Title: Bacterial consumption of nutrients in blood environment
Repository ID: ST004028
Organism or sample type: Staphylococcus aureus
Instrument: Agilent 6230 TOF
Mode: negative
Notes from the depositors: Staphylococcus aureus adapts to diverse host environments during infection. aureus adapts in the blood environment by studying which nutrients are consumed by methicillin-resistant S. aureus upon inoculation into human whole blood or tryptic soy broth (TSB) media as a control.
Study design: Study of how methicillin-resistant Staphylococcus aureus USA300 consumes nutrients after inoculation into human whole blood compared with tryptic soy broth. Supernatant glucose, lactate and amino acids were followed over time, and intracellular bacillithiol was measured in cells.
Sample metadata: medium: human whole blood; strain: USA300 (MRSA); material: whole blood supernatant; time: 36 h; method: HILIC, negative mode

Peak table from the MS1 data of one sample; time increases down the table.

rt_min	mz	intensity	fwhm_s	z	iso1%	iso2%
0.16	203.961	9.4e3	10	-	-	-
0.21	265.979	7.0e3	6	-	-	-
0.24	201.039	1.1e4	7	-	-	-
0.24	251.076	8.7e3	6	-	-	-
0.26	468.131	7.1e3	10	-	-	-
0.27	215.027	1.3e4	31	-	-	-
0.27	239.057	7.2e3	6	-	-	-
0.29	441.104	1.2e4	20	-	-	-
0.31	288.919	1.1e4	8	-	-	-
0.32	351.062	7.0e3	17	-	-	-
0.34	445.077	9.1e3	24	-	-	-
0.34	271.070	8.3e3	15	-	-	-
0.36	1037.996	9.0e3	14	-	-	-
0.36	151.048	6.8e3	22	-	-	-
0.37	515.153	7.7e3	5	-	-	-
0.37	252.905	7.3e3	15	-	-	-
0.37	61.457	6.6e3	22	-	-	-
0.39	499.062	6.5e3	14	-	-	-
0.41	381.221	7.5e3	12	-	-	-
0.41	284.040	7.0e3	28	-	-	-
0.44	660.424	6.5e3	17	-	-	-
0.46	175.041	1.1e4	8	-	-	-
0.46	204.979	1.0e4	17	-	-	-
0.46	437.163	7.5e3	5	-	-	-
0.46	223.944	6.9e3	7	-	-	-
0.47	251.074	8.5e3	9	-	-	-
0.49	201.041	1.1e4	7	-	-	-
0.49	152.987	6.5e3	26	-	-	-
0.51	168.984	6.6e3	5	-	-	-
0.52	254.923	7.2e3	11	-	-	-
0.52	294.067	6.5e3	16	-	-	-
0.54	295.127	1.1e4	7	-	-	-
0.54	171.007	9.3e3	16	-	-	-
0.54	370.129	9.1e3	16	-	-	-
0.54	224.038	7.7e3	21	-	-	-
0.56	286.927	1.0e4	8	-	-	-
0.56	111.875	8.6e3	8	-	-	-
0.57	412.155	7.0e3	22	-	-	-
0.59	317.030	1.4e4	11	-	-	-
0.59	238.891	8.5e3	34	-	-	-
0.59	1038.014	8.3e3	28	-	-	-
0.59	443.100	8.3e3	9	-	-	-
0.59	272.914	7.9e3	16	-	-	-
0.59	176.977	7.9e3	6	-	-	-
0.59	337.176	6.6e3	7	-	-	-
0.59	381.213	6.4e3	8	-	-	-
0.61	271.073	8.3e3	12	-	-	-
0.62	468.121	9.0e3	25	-	-	-
0.62	254.926	7.5e3	11	-	-	-
0.64	427.089	1.2e4	18	-	-	-
0.64	171.056	1.0e4	31	-	-	-
0.64	164.008	8.4e3	5	-	-	-
0.64	166.016	7.9e3	14	-	-	-
0.64	252.906	6.8e3	8	-	-	-
0.64	503.143	6.6e3	22	-	-	-
0.66	249.958	1.4e4	10	-	-	-
0.66	441.103	1.0e4	9	-	-	-
0.69	751.563	1.2e4	12	-	-	-
0.71	723.533	3.6e4	12	1	46	-
0.71	218.996	3.1e4	9	-	-	-
0.71	112.936	1.9e4	7	-	-	-
0.71	535.181	1.8e4	9	-	-	-
0.71	353.090	1.7e4	13	-	-	-
0.71	800.244	1.4e4	14	-	-	-
0.71	536.171	1.4e4	7	-	-	-
0.71	309.029	1.1e4	8	-	-	-
0.71	546.193	9.9e3	7	-	-	-
0.71	703.396	7.4e3	5	-	-	-
0.71	514.904	6.5e3	6	-	-	-
0.72	190.991	3.3e4	8	-	-	-
0.72	201.019	3.2e4	7	-	-	-
0.72	435.013	3.0e4	11	-	-	-
0.72	266.887	2.9e4	7	-	-	-
0.72	498.926	2.8e4	6	-	-	-
0.72	264.888	2.3e4	7	-	-	-
0.72	348.959	2.2e4	10	-	-	-
0.72	508.156	2.1e4	7	-	-	-
0.72	57.975	2.0e4	6	-	-	-
0.72	264.928	1.9e4	8	-	-	-
0.72	606.998	1.8e4	6	-	-	-
0.72	259.009	1.8e4	5	-	-	-
0.72	562.213	1.7e4	8	-	-	-
0.72	812.041	1.5e4	5	-	-	-
0.72	516.171	1.5e4	8	-	-	-
0.72	1124.003	1.5e4	8	-	-	-
0.72	312.839	1.5e4	8	-	-	-
0.72	249.963	1.5e4	14	-	-	-
0.72	455.042	1.5e4	5	-	-	-
0.72	308.839	1.3e4	6	-	-	-
0.72	534.179	1.1e4	6	-	-	-
0.72	275.017	1.1e4	12	-	-	-
0.72	176.829	9.8e3	4	-	-	-
0.72	631.994	9.7e3	6	-	-	-
0.72	277.009	8.8e3	6	-	-	-
0.72	533.293	7.0e3	6	-	-	-
0.74	107.049	3.9e4	8	-	-	-
0.74	1093.993	3.7e4	13	1	34	-
0.74	378.031	3.3e4	7	1	29	-
0.74	231.008	3.2e4	10	-	-	-
0.74	382.988	2.9e4	8	1	22	-
0.74	246.984	2.9e4	5	-	-	-
0.74	397.197	2.7e4	7	-	-	-
0.74	310.837	2.5e4	7	-	-	-
0.74	471.241	2.4e4	9	1	28	-
0.74	555.156	2.3e4	9	1	36	-
0.74	79.957	2.2e4	8	-	-	-
0.74	247.039	2.0e4	7	-	-	-
0.74	491.279	2.0e4	8	1	34	-
0.74	479.282	1.9e4	7	-	-	-
0.74	434.087	1.9e4	9	-	-	-
0.74	807.082	1.9e4	5	-	-	-
0.74	261.008	1.8e4	7	-	-	-
0.74	246.004	1.7e4	6	-	-	-
0.74	276.000	1.7e4	11	-	-	-
0.74	473.000	1.5e4	5	-	-	-
0.74	469.224	1.5e4	10	-	-	-
0.74	412.989	1.5e4	7	-	-	-
0.74	802.132	1.5e4	4	-	-	-
0.74	399.192	1.4e4	6	-	-	-
0.74	226.016	1.2e4	7	-	-	-
0.74	633.324	1.1e4	12	-	-	-
0.74	436.009	1.1e4	7	-	-	-
0.74	535.305	1.0e4	7	-	-	-
0.74	832.081	1.0e4	4	-	-	-
0.74	453.230	9.9e3	6	-	-	-
0.74	401.200	9.7e3	9	-	-	-
0.74	464.101	8.9e3	5	-	-	-
0.74	111.897	8.7e3	8	-	-	-
0.74	837.037	8.4e3	4	-	-	-
0.74	579.174	7.6e3	8	-	-	-
0.74	537.314	7.0e3	5	-	-	-
0.74	518.172	6.8e3	7	-	-	-
0.74	533.159	6.8e3	8	-	-	-
0.74	408.047	6.6e3	4	-	-	-
0.76	371.185	2.5e4	9	1	22	-
0.76	440.010	2.5e4	9	1	44	-
0.76	700.282	2.2e4	8	-	-	-
0.76	408.964	1.8e4	4	-	-	-
0.76	418.031	1.4e4	6	-	-	-
0.76	484.084	1.3e4	6	-	-	-
0.76	410.955	1.3e4	4	-	-	-
0.76	389.667	1.3e4	5	-	-	-
0.76	425.012	1.3e4	4	-	-	-
0.76	413.199	1.3e4	12	-	-	-
0.76	476.135	1.1e4	9	-	-	-
0.76	548.183	9.8e3	10	-	-	-
0.76	925.290	9.5e3	14	1	52	-
0.76	270.745	9.5e3	4	-	-	-
0.76	388.250	9.2e3	10	-	-	-
0.76	314.725	8.4e3	7	-	-	-
0.76	481.293	8.2e3	8	-	-	-
0.76	415.188	8.0e3	8	-	-	-
0.76	546.309	7.6e3	9	-	-	-
0.77	373.605	3.9e4	7	3	60	-
0.77	377.601	3.7e4	6	-	-	-
0.77	345.717	1.8e4	11	-	-	-
0.77	347.715	1.5e4	10	-	-	-
0.77	218.788	1.2e4	10	-	-	-
0.77	371.608	1.1e4	8	-	-	-
0.77	391.665	1.1e4	6	-	-	-
0.77	716.279	8.8e3	7	-	-	-
0.77	343.718	8.3e3	9	-	-	-
0.77	444.069	8.1e3	6	-	-	-
0.77	419.030	7.0e3	6	-	-	-
0.77	725.282	6.7e3	4	-	-	-
0.79	305.067	2.0e4	12	-	-	-
0.79	722.264	1.4e4	9	1	45	-
0.79	738.259	8.6e3	8	-	-	-
0.79	328.985	7.5e3	6	-	-	-
0.79	335.650	7.0e3	9	-	-	-
0.81	341.032	2.7e4	7	-	-	-
0.81	327.658	2.2e4	11	-	-	-
0.81	547.180	2.2e4	11	-	-	-
0.81	239.984	1.4e4	14	-	-	-
0.81	349.999	1.4e4	7	-	-	-
0.81	653.302	8.7e3	6	-	-	-
0.81	343.030	7.4e3	5	-	-	-
0.81	1133.008	6.5e3	12	-	-	-
0.81	297.732	6.5e3	6	-	-	-
0.82	333.651	3.7e4	11	-	-	-
0.82	465.303	2.5e4	9	-	-	-
0.82	384.066	2.4e4	8	-	-	-
0.82	303.884	2.0e4	12	-	-	-
0.82	301.885	1.9e4	12	-	-	-
0.82	381.976	1.3e4	8	-	-	-
0.82	509.314	9.2e3	6	-	-	-
0.82	295.732	8.1e3	7	-	-	-
0.82	462.088	7.8e3	7	-	-	-
0.82	657.332	7.4e3	8	-	-	-
0.82	385.061	7.1e3	6	-	-	-
0.84	153.017	3.9e4	10	-	-	-
0.84	288.914	3.7e4	9	-	-	-
0.84	290.911	3.5e4	9	-	-	-
0.84	340.021	2.6e4	8	-	-	-
0.84	342.023	2.6e4	6	-	-	-
0.84	382.067	2.3e4	8	-	-	-
0.84	421.076	1.2e4	11	-	-	-
0.84	534.254	1.2e4	10	-	-	-
0.84	414.077	8.0e3	5	-	-	-
0.84	473.279	6.7e3	6	-	-	-
